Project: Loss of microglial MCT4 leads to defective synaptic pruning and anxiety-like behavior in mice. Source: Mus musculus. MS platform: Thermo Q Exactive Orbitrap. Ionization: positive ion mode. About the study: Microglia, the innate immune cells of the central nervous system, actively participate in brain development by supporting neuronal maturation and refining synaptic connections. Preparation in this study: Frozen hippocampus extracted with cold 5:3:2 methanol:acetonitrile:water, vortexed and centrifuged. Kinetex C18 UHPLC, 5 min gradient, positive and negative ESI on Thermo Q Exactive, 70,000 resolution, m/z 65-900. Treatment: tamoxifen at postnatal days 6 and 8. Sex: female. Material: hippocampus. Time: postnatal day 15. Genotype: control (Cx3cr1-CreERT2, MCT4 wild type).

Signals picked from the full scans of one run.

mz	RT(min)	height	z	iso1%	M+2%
229.155	0.63	1.9e5	-	-	-
65.061	0.63	1.8e5	-	-	-
284.137	0.63	1.6e5	-	-	-
185.069	0.63	1.4e5	-	-	-
279.086	0.63	9.9e4	-	-	-
158.093	0.63	5.9e4	-	-	-
79.990	0.63	6.3e5	-	-	-
782.734	0.63	6.3e5	-	-	-
580.770	0.63	6.0e5	-	-	-
664.731	0.63	6.0e5	-	-	-
564.795	0.63	5.4e5	-	-	-
480.834	0.63	5.4e5	-	-	-
648.757	0.63	5.3e5	-	-	-
352.816	0.63	5.1e5	-	-	-
596.744	0.63	4.9e5	-	-	-
213.075	0.63	4.9e5	-	-	-
235.057	0.63	4.0e5	-	-	-
244.924	0.63	3.8e5	-	-	-
716.745	0.63	3.4e5	-	-	-
231.989	0.63	3.3e5	-	-	-
328.885	0.63	3.2e5	-	-	-
251.031	0.63	2.8e5	-	-	-
201.089	0.63	2.8e5	-	-	-
396.872	0.63	2.8e5	-	-	-
108.949	0.63	2.2e5	-	-	-
504.765	0.63	2.1e5	-	-	-
124.087	0.63	6.0e4	-	-	-
86.909	0.64	4.3e5	-	-	-
332.029	0.65	5.1e5	-	-	-
316.055	0.65	4.9e5	-	-	-
120.966	0.65	2.0e5	-	-	-
152.032	0.65	6.0e5	-	-	-
451.963	0.65	5.6e5	-	-	-
289.023	0.65	5.2e5	-	-	-
310.974	0.65	4.7e5	-	-	-
207.998	0.65	4.4e5	-	-	-
560.077	0.65	4.4e5	-	-	-
288.096	0.65	4.2e5	-	-	-
399.145	0.65	4.1e5	-	-	-
347.044	0.65	4.1e5	-	-	-
